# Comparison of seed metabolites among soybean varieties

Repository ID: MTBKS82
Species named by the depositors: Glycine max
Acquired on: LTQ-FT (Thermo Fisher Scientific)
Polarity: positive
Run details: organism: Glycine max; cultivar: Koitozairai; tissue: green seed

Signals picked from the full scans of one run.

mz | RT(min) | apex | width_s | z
1141.660 | 0.29 | 8.3e2 | 25 | -
784.953 | 0.33 | 3.5e3 | 13 | -
1148.763 | 0.33 | 1.0e3 | 16 | -
198.185 | 0.38 | 1.1e3 | 55 | -
810.897 | 0.47 | 1.8e3 | 33 | -
376.019 | 0.51 | 1.9e3 | 22 | -
608.775 | 0.51 | 1.0e3 | 47 | -
625.262 | 0.57 | 8.5e2 | 43 | -
378.016 | 0.61 | 2.3e3 | 11 | -
1120.646 | 0.61 | 9.6e2 | 22 | -
611.287 | 0.66 | 1.0e3 | 97 | -
236.186 | 0.66 | 8.7e2 | 13 | -
1119.857 | 0.70 | 8.6e2 | 42 | -
811.923 | 0.74 | 1.9e3 | 30 | -
784.553 | 0.79 | 1.8e3 | 11 | -
379.039 | 0.83 | 2.4e3 | 158 | -
378.016 | 0.83 | 1.8e3 | 16 | -
249.206 | 0.83 | 1.6e3 | 94 | -
224.186 | 0.88 | 1.2e3 | 22 | -
266.227 | 0.88 | 9.3e2 | 44 | -
625.249 | 0.92 | 9.9e2 | 81 | -
818.916 | 0.92 | 8.7e2 | 19 | -
1118.773 | 0.97 | 2.7e3 | 70 | -
199.029 | 0.97 | 8.1e2 | 25 | -
773.348 | 1.01 | 1.0e3 | 20 | -
280.248 | 1.01 | 8.5e2 | 20 | -
235.177 | 1.07 | 2.3e3 | 47 | -
966.185 | 1.07 | 9.4e2 | 22 | -
1118.599 | 1.07 | 9.1e2 | 17 | -
378.016 | 1.11 | 1.8e3 | 14 | -
559.353 | 1.11 | 1.1e3 | 71 | -
224.186 | 1.21 | 1.3e3 | 22 | -
266.234 | 1.21 | 1.0e3 | 31 | -
540.948 | 1.25 | 2.3e3 | 52 | -
376.019 | 1.25 | 1.9e3 | 76 | -
376.032 | 1.25 | 1.3e3 | 152 | -
1123.702 | 1.25 | 9.5e2 | 58 | -
378.050 | 1.25 | 8.2e2 | 84 | -
378.016 | 1.29 | 1.9e3 | 11 | -
608.273 | 1.29 | 1.1e3 | 40 | -
